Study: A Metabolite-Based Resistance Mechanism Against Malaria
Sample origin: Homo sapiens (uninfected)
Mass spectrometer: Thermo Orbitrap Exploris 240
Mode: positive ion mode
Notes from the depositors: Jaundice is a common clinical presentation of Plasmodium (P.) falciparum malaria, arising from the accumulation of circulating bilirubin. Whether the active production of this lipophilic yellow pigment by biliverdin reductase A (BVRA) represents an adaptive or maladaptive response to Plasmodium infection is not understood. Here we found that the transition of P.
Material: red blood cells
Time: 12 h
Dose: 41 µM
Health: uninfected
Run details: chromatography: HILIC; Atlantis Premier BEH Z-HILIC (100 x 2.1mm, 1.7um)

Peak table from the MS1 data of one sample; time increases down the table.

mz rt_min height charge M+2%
212.0427 14.99 1.7e5 - -
795.3679 14.99 1.2e5 - -
846.5507 14.99 1.2e5 - -
898.1122 14.99 1.1e5 - -
758.7510 14.99 9.7e4 - -
837.1088 14.99 9.7e4 - -
795.4735 14.99 9.1e4 - -
892.3509 15.00 2.2e5 - -
805.6878 15.00 1.5e5 - -
839.1099 15.00 1.3e5 2 -
758.5996 15.00 9.2e4 - -
837.3291 15.00 7.7e4 2 -
850.4473 15.02 2.6e5 - -
840.2214 15.02 2.5e5 - -
758.0504 15.02 1.6e5 - -
885.7986 15.02 1.4e5 - -
756.5993 15.02 1.4e5 - -
794.2094 15.02 1.4e5 - -
839.2793 15.02 1.4e5 3 -
845.0533 15.02 1.2e5 - -
846.9966 15.02 1.2e5 - -
889.3513 15.02 1.1e5 - -
798.8941 15.02 1.0e5 - -
799.5810 15.03 3.4e5 - -
894.0549 15.03 2.0e5 - -
721.5266 15.03 1.8e5 - -
846.7192 15.03 1.8e5 - -
892.4689 15.03 1.5e5 - -
846.1649 15.03 1.4e5 - -
805.6353 15.03 1.4e5 - -
887.8218 15.03 1.3e5 - -
795.3152 15.03 1.2e5 - -
799.8917 15.03 1.1e5 - -
714.8092 15.03 8.4e4 - -
798.7378 15.03 7.2e4 - -
891.5854 15.05 2.0e5 - -
842.9430 15.05 1.9e5 - -
186.9806 15.05 1.7e5 - -
721.0488 15.05 1.6e5 - -
757.7016 15.05 1.6e5 - -
